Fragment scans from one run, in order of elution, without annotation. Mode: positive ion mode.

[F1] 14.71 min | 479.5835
191.996:367 197.061:999 198.145:310 239.128:342 289.085:189 335.153:134 351.129:165 354.184:137 355.131:246 356.151:172 419.216:206 434.324:176 435.243:277 444.356:132 458.376:158 461.305:499 462.432:216 463.301:426

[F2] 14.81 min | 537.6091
197.081:158 198.025:15 213.110:69 214.049:14 215.108:19 255.112:999 256.129:158 380.870:23 419.116:12 450.366:10 475.272:12 476.334:14 491.402:121 492.281:46 494.540:16 520.585:11 526.927:10 527.928:12

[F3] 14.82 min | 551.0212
283.121:64 296.337:53 298.313:999 299.346:238 340.276:41 341.250:75 375.300:38 393.149:76 419.389:38 463.465:41 465.166:63 465.372:46 489.350:47 491.392:70 505.292:126 533.464:74 534.397:58 535.388:413

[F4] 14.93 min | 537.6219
197.105:105 198.097:19 213.098:112 249.210:14 255.133:999 256.139:121 257.103:17 268.303:11 376.178:13 377.399:11 413.217:13 479.329:14 491.392:63 492.474:33 497.198:69 517.495:17 520.276:20

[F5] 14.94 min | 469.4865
195.101:338 233.151:410 270.271:489 279.099:322 283.137:715 284.097:301 300.237:320 328.193:287 335.128:290 337.177:304 339.104:740 397.315:363 409.297:386 414.245:378 450.230:394 451.328:999 452.194:559 467.247:613

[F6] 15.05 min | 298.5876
155.178:409 158.959:207 162.083:112 173.990:118 185.053:229 187.113:437 199.897:160 204.959:387 216.084:186 230.960:409 238.209:170 255.207:129 266.053:128 279.021:170 279.276:999 279.985:289 281.136:791 282.335:184

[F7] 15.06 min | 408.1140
226.164:340 240.145:121 242.163:64 268.155:350 294.170:69 308.258:106 322.203:101 336.269:61 350.310:999 351.276:279 364.281:355 365.299:152 366.302:837 367.313:248 380.279:354 381.277:124 390.309:283 391.275:113

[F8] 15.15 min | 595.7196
213.112:18 255.132:269 256.105:50 271.145:176 272.153:27 311.077:12 313.164:999 314.129:127 315.091:14 537.398:16 550.267:11 576.525:13

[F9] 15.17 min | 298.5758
169.053:408 176.860:49 184.210:177 186.989:162 226.053:317 234.744:248 237.895:170 250.991:311 252.098:262 252.310:237 252.862:180 253.179:366 256.275:390 265.023:376 265.249:176 270.334:435 278.303:217 279.100:999

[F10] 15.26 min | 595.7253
213.022:14 255.152:320 256.166:27 257.152:20 271.142:205 272.060:16 313.170:999 314.120:127 315.263:11 355.179:13 505.387:15 509.254:18 520.428:10 577.183:18

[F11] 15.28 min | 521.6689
239.079:505 240.079:80 257.311:44 271.105:60 298.322:57 349.268:41 407.046:41 422.300:43 423.309:44 461.378:999 462.345:254 463.340:165 464.232:58 476.086:48 503.356:44 504.340:72 505.404:41 512.151:58

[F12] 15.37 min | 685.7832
234.084:144 316.990:226 332.116:202 359.772:464 466.428:259 496.396:162 515.241:620 561.584:162 601.303:148 616.366:289 640.339:653 641.334:254 663.367:143 667.058:130 668.308:999 669.305:455 680.491:648 683.370:615

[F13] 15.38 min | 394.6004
134.122:999 135.039:89 172.987:45 199.107:47 211.148:60 224.064:50 267.155:106 268.124:468 269.171:211 270.180:74 282.274:105 322.189:248 323.226:478 324.234:55 335.219:72 336.227:38 375.313:45 377.195:43

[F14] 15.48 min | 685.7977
215.053:472 267.209:218 273.031:318 275.171:882 276.147:325 357.256:395 399.241:410 419.116:301 461.334:267 531.428:329 570.967:270 597.178:263 640.311:537 656.397:632 668.380:999 669.249:320 675.261:255 683.238:383

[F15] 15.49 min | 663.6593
336.086:30 449.295:11 489.392:11 495.278:281 496.233:163 497.235:46 549.316:29 550.358:12 550.837:13 551.277:872 552.269:363 553.064:25 553.286:24 607.318:999 608.287:310 609.290:29

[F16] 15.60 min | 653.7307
255.145:18 271.153:73 272.096:15 313.182:299 314.184:53 317.196:58 329.189:229 330.194:56 331.131:16 371.215:999 372.226:194 373.249:43 374.204:12 595.383:17 634.334:17 648.358:13 649.383:12 651.453:12

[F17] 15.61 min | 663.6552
218.155:23 336.174:90 337.178:29 449.253:43 489.387:45 495.241:319 496.271:150 497.244:20 543.401:73 549.245:175 550.318:45 551.284:891 552.307:335 553.262:41 607.329:999 608.293:281 609.268:23 661.397:39

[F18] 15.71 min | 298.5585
146.991:325 152.143:192 154.147:316 179.991:513 183.145:268 199.053:264 200.178:656 210.989:201 212.959:185 224.959:377 228.991:671 242.116:204 252.804:478 253.246:869 255.241:364 270.177:603 279.108:999 280.209:617

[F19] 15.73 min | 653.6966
196.150:45 271.152:94 313.159:215 314.252:64 317.163:269 318.222:39 329.180:179 330.160:45 331.143:27 371.200:999 372.205:150 373.180:76 522.301:30 541.156:31 595.330:32 607.383:29 635.468:44 651.448:35

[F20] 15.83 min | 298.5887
120.082:313 163.018:155 184.145:223 190.991:473 199.178:829 201.208:307 202.084:801 211.241:237 216.084:384 218.990:442 232.957:201 236.990:683 251.116:374 256.209:594 263.148:191 265.084:609 279.194:976 280.157:999

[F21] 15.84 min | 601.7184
345.284:18 349.176:999 350.210:202 372.129:20 459.335:140 460.369:44 471.409:42 480.272:23 483.334:20 501.273:29 514.303:21 545.324:79 581.398:20 582.334:18 584.411:44 599.099:20 599.455:110 600.151:39

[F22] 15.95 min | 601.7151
283.174:27 349.170:999 350.107:134 361.210:30 377.267:28 379.249:33 394.741:24 415.287:24 459.347:111 471.254:30 483.352:44 545.453:113 551.620:23 557.313:27 583.437:30 584.426:54 585.441:28 599.476:201

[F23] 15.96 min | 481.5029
170.084:10 226.186:10 283.174:21 309.210:10 325.193:206 326.241:31 355.181:999 356.190:251 357.243:25 403.272:12 409.948:12 435.211:16 437.322:12 453.214:19 463.411:10 465.243:18

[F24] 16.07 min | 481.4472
168.044:39 239.141:87 283.167:277 325.150:173 339.679:28 355.199:999 356.160:219 421.278:29 435.258:71 436.285:65 437.374:49 449.866:36 453.179:77 458.738:44 462.269:35 463.305:73 464.921:106 465.349:181

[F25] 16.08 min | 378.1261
157.055:595 159.113:999 171.090:349 195.057:472 197.132:276 199.113:310 211.133:295 213.172:280 225.138:253 227.225:224 237.197:300 251.154:818 252.183:424 253.160:972 293.203:860 295.149:414 297.167:273 307.184:255

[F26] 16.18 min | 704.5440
232.116:142 250.119:40 350.222:22 364.178:999 365.164:275 366.157:53 382.215:69 389.164:28 419.011:23 477.246:313 478.226:47 479.299:35 495.264:28 591.290:895 592.274:213 593.261:44 666.503:24 702.350:32

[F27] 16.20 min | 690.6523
218.155:37 232.126:86 323.299:102 350.166:667 351.209:104 364.178:371 365.255:65 368.156:50 463.275:226 464.247:47 477.258:125 478.239:33 517.364:46 571.476:56 577.269:999 578.266:251 579.185:27 688.323:81

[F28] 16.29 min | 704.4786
210.147:15 232.135:98 233.113:20 250.151:34 364.197:999 365.180:247 366.171:49 382.155:84 383.221:18 477.274:279 478.242:49 495.286:25 591.299:831 592.293:183 593.217:40 635.465:20 701.364:15 702.447:22

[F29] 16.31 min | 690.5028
232.099:105 323.280:36 350.200:674 351.169:116 364.214:348 365.204:86 368.137:47 405.206:49 463.243:207 464.201:41 477.219:88 517.343:107 571.371:63 577.281:999 578.271:215 579.269:59 687.411:37 688.302:67

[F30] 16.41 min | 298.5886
114.866:240 129.054:164 155.022:380 155.833:155 179.991:359 181.210:532 185.959:469 186.967:831 199.990:189 211.022:237 219.053:785 228.022:647 239.209:277 241.179:214 253.211:999 270.334:479 279.113:828 289.147:414

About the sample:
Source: Fungi
MS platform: amaZon X
Preparation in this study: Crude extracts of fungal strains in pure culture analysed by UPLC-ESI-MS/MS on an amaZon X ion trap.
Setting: root endosphere isolate
Method: UPLC-ESI-MS/MS, amaZon X
Material: crude extract of pure fungal culture
Title: Metabolomics-based chemotaxonomy of root endophytic fungi - UPLC-ESI-MS/MS dataset
Keywords: Endophytes, Fungi
